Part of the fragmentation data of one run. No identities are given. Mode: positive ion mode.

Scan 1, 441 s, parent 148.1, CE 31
| m/z | rel. int. |
|---|---|
| 88.2 | 5 |
| 101.1 | 12 |
| 102.1 | 42 |
| 103.2 | 1 |
| 105.1 | 1 |
| 119.0 | 2 |
| 120.1 | 1 |
| 121.1 | 3 |
| 129.0 | 49 |
| 130.1 | 100 |
| 131.1 | 3 |

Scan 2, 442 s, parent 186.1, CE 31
| m/z | rel. int. |
|---|---|
| 74.1 | 1 |
| 75.1 | 1 |
| 77.2 | 6 |
| 95.0 | 9 |
| 97.1 | 2 |
| 100.1 | 3 |
| 104.1 | 10 |
| 110.1 | 41 |
| 111.1 | 5 |
| 114.1 | 2 |
| 115.1 | 1 |
| 120.1 | 11 |
| 123.1 | 8 |
| 125.1 | 2 |
| 126.2 | 4 |
| 138.1 | 4 |
| 139.1 | 12 |
| 140.2 | 7 |
| 141.2 | 3 |
| 142.4 | 3 |
| 143.1 | 14 |
| 144.2 | 1 |
| 146.1 | 2 |
| 149.2 | 4 |
| 150.3 | 2 |
| 151.1 | 6 |
| 153.1 | 3 |
| 154.1 | 1 |
| 157.0 | 16 |
| 158.1 | 4 |
| 159.1 | 1 |
| 167.1 | 49 |
| 168.2 | 27 |
| 169.1 | 32 |
| 170.0 | 100 |

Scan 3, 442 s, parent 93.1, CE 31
| m/z | rel. int. |
|---|---|
| 57.1 | 12 |
| 75.1 | 100 |

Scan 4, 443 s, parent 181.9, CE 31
| m/z | rel. int. |
|---|---|
| 114.3 | 1 |
| 121.2 | 1 |
| 125.2 | 1 |
| 133.2 | 52 |
| 134.1 | 100 |
| 135.1 | 39 |
| 136.2 | 6 |
| 138.2 | 2 |
| 140.1 | 2 |
| 149.1 | 3 |
| 153.1 | 4 |
| 154.2 | 13 |
| 161.1 | 2 |
| 162.1 | 4 |
| 163.3 | 18 |
| 164.0 | 28 |
| 165.0 | 3 |

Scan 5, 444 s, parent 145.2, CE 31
| m/z | rel. int. |
|---|---|
| 85.1 | 86 |
| 86.2 | 5 |
| 98.3 | 2 |
| 99.1 | 19 |
| 102.0 | 2 |
| 103.1 | 4 |
| 127.0 | 100 |
| 128.1 | 1 |

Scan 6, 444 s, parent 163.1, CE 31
| m/z | rel. int. |
|---|---|
| 61.2 | 1 |
| 83.2 | 2 |
| 85.1 | 1 |
| 89.1 | 27 |
| 91.1 | 2 |
| 99.2 | 2 |
| 100.1 | 1 |
| 101.0 | 6 |
| 102.1 | 2 |
| 103.1 | 3 |
| 105.2 | 7 |
| 107.1 | 100 |
| 116.2 | 4 |
| 117.1 | 32 |
| 118.0 | 9 |
| 119.1 | 8 |
| 120.0 | 1 |
| 121.2 | 5 |
| 127.0 | 6 |
| 130.2 | 3 |
| 131.2 | 11 |
| 132.1 | 35 |
| 133.0 | 2 |
| 134.0 | 27 |
| 135.1 | 9 |
| 136.1 | 5 |
| 144.1 | 9 |
| 145.0 | 31 |
| 146.0 | 45 |
| 147.1 | 9 |
| 149.2 | 3 |
| 150.0 | 2 |

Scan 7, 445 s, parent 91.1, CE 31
| m/z | rel. int. |
|---|---|
| 73.0 | 100 |
| 74.4 | 1 |

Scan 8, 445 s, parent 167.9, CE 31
| m/z | rel. int. |
|---|---|
| 81.2 | 2 |
| 82.2 | 1 |
| 95.1 | 1 |
| 96.1 | 1 |
| 97.1 | 4 |
| 98.1 | 1 |
| 105.2 | 2 |
| 107.1 | 8 |
| 108.1 | 3 |
| 109.1 | 5 |
| 110.1 | 1 |
| 111.1 | 4 |
| 112.1 | 1 |
| 119.2 | 1 |
| 120.3 | 2 |
| 121.1 | 44 |
| 122.1 | 17 |
| 123.1 | 12 |
| 124.1 | 5 |
| 125.1 | 11 |
| 126.1 | 7 |
| 127.1 | 1 |
| 131.0 | 4 |
| 135.0 | 6 |
| 136.2 | 3 |
| 137.1 | 1 |
| 138.1 | 3 |
| 139.1 | 27 |
| 140.2 | 22 |
| 141.1 | 2 |
| 149.0 | 41 |
| 150.0 | 100 |
| 151.1 | 17 |
| 153.2 | 1 |
| 159.7 | 2 |

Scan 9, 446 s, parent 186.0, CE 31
| m/z | rel. int. |
|---|---|
| 73.2 | 1 |
| 74.1 | 2 |
| 75.2 | 1 |
| 77.1 | 5 |
| 95.0 | 9 |
| 97.1 | 1 |
| 100.2 | 3 |
| 104.0 | 9 |
| 107.1 | 1 |
| 110.1 | 45 |
| 111.2 | 5 |
| 115.1 | 2 |
| 120.1 | 12 |
| 123.2 | 9 |
| 125.1 | 3 |
| 126.1 | 4 |
| 138.3 | 4 |
| 139.2 | 12 |
| 140.1 | 7 |
| 141.1 | 2 |
| 142.9 | 20 |
| 144.2 | 2 |
| 149.1 | 4 |
| 150.1 | 1 |
| 151.2 | 5 |
| 153.0 | 3 |
| 154.1 | 2 |
| 157.1 | 14 |
| 158.1 | 4 |
| 167.1 | 55 |
| 168.1 | 27 |
| 169.0 | 40 |
| 170.1 | 100 |

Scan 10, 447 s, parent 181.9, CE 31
| m/z | rel. int. |
|---|---|
| 105.1 | 1 |
| 114.2 | 1 |
| 121.2 | 1 |
| 123.2 | 2 |
| 133.2 | 55 |
| 134.1 | 100 |
| 135.1 | 45 |
| 136.2 | 7 |
| 137.2 | 1 |
| 138.1 | 2 |
| 139.2 | 1 |
| 140.1 | 2 |
| 149.1 | 4 |
| 150.1 | 2 |
| 153.0 | 5 |
| 154.2 | 13 |
| 161.0 | 2 |
| 162.0 | 3 |
| 163.2 | 13 |
| 164.0 | 26 |
| 164.9 | 4 |

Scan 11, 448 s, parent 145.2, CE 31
| m/z | rel. int. |
|---|---|
| 85.1 | 94 |
| 86.1 | 6 |
| 98.1 | 2 |
| 99.1 | 19 |
| 102.1 | 1 |
| 103.2 | 6 |
| 127.0 | 100 |
| 128.2 | 1 |

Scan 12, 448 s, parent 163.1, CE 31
| m/z | rel. int. |
|---|---|
| 73.0 | 1 |
| 89.1 | 30 |
| 91.1 | 1 |
| 100.2 | 1 |
| 101.2 | 8 |
| 102.1 | 2 |
| 103.1 | 3 |
| 105.0 | 4 |
| 107.1 | 100 |
| 116.1 | 4 |
| 117.1 | 22 |
| 118.1 | 7 |
| 119.0 | 7 |
| 120.2 | 2 |
| 121.1 | 4 |
| 127.1 | 3 |
| 130.0 | 4 |
| 131.1 | 9 |
| 132.0 | 33 |
| 133.9 | 22 |
| 135.0 | 5 |
| 136.1 | 2 |
| 144.0 | 12 |
| 145.1 | 23 |
| 146.1 | 14 |
| 147.1 | 5 |
| 149.1 | 3 |
| 150.0 | 2 |

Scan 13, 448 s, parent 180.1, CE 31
| m/z | rel. int. |
|---|---|
| 95.3 | 1 |
| 105.1 | 5 |
| 107.1 | 3 |
| 108.3 | 2 |
| 109.2 | 2 |
| 112.2 | 3 |
| 119.3 | 2 |
| 120.1 | 2 |
| 121.2 | 2 |
| 123.2 | 3 |
| 124.4 | 1 |
| 132.2 | 9 |
| 133.1 | 66 |
| 134.1 | 72 |
| 135.1 | 23 |
| 136.2 | 2 |
| 137.3 | 4 |
| 138.3 | 3 |
| 139.1 | 1 |
| 144.2 | 2 |
| 145.1 | 6 |
| 146.1 | 1 |
| 147.0 | 8 |
| 148.0 | 4 |
| 149.2 | 2 |
| 150.9 | 35 |
| 152.1 | 46 |
| 153.1 | 3 |
| 161.1 | 16 |
| 162.0 | 70 |
| 163.1 | 100 |
| 165.2 | 3 |
| 180.1 | 2 |

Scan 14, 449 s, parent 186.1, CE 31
| m/z | rel. int. |
|---|---|
| 71.1 | 1 |
| 75.0 | 1 |
| 77.1 | 7 |
| 95.1 | 8 |
| 97.1 | 2 |
| 100.1 | 2 |
| 104.1 | 9 |
| 110.1 | 42 |
| 111.1 | 4 |
| 114.2 | 2 |
| 115.1 | 2 |
| 120.1 | 11 |
| 123.2 | 9 |
| 125.2 | 2 |
| 126.1 | 3 |
| 127.2 | 1 |
| 138.2 | 3 |
| 139.1 | 11 |
| 140.1 | 8 |
| 141.1 | 2 |
| 142.5 | 3 |
| 143.1 | 14 |
| 144.2 | 1 |
| 146.1 | 2 |
| 149.2 | 4 |
| 150.1 | 2 |
| 151.2 | 8 |
| 153.0 | 3 |
| 154.3 | 2 |
| 157.1 | 11 |
| 158.1 | 5 |
| 159.1 | 2 |
| 167.1 | 43 |
| 168.3 | 32 |
| 169.1 | 42 |
| 170.0 | 100 |

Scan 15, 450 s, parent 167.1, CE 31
| m/z | rel. int. |
|---|---|
| 79.2 | 1 |
| 81.2 | 3 |
| 83.2 | 2 |
| 95.1 | 4 |
| 97.1 | 5 |
| 101.1 | 1 |
| 103.2 | 2 |
| 105.1 | 10 |
| 106.1 | 2 |
| 107.1 | 9 |
| 108.2 | 2 |
| 109.1 | 6 |
| 110.2 | 2 |
| 111.2 | 4 |
| 120.1 | 100 |
| 121.1 | 95 |
| 122.1 | 9 |
| 123.1 | 15 |
| 124.1 | 9 |
| 125.2 | 8 |
| 126.1 | 5 |
| 130.1 | 3 |
| 131.1 | 4 |
| 132.1 | 2 |
| 134.2 | 3 |
| 135.1 | 12 |
| 136.1 | 6 |
| 138.1 | 28 |
| 139.1 | 40 |
| 140.1 | 10 |
| 147.4 | 3 |
| 148.2 | 17 |
| 149.1 | 79 |
| 150.1 | 20 |
| 151.1 | 2 |
| 167.1 | 2 |

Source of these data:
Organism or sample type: Rattus norvegicus
Instrument: Thermo Q Exactive Orbitrap
Study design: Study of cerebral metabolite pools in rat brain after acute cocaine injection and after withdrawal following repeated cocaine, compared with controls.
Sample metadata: method: positive mode, reversed phase C18-PFP; material: brain tissue; chromatography: Reversed phase; ACE Excel 2 C18-PFP (100 x 2.1mm, 2um)
Data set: Cocaine administration and withdrawal
Repository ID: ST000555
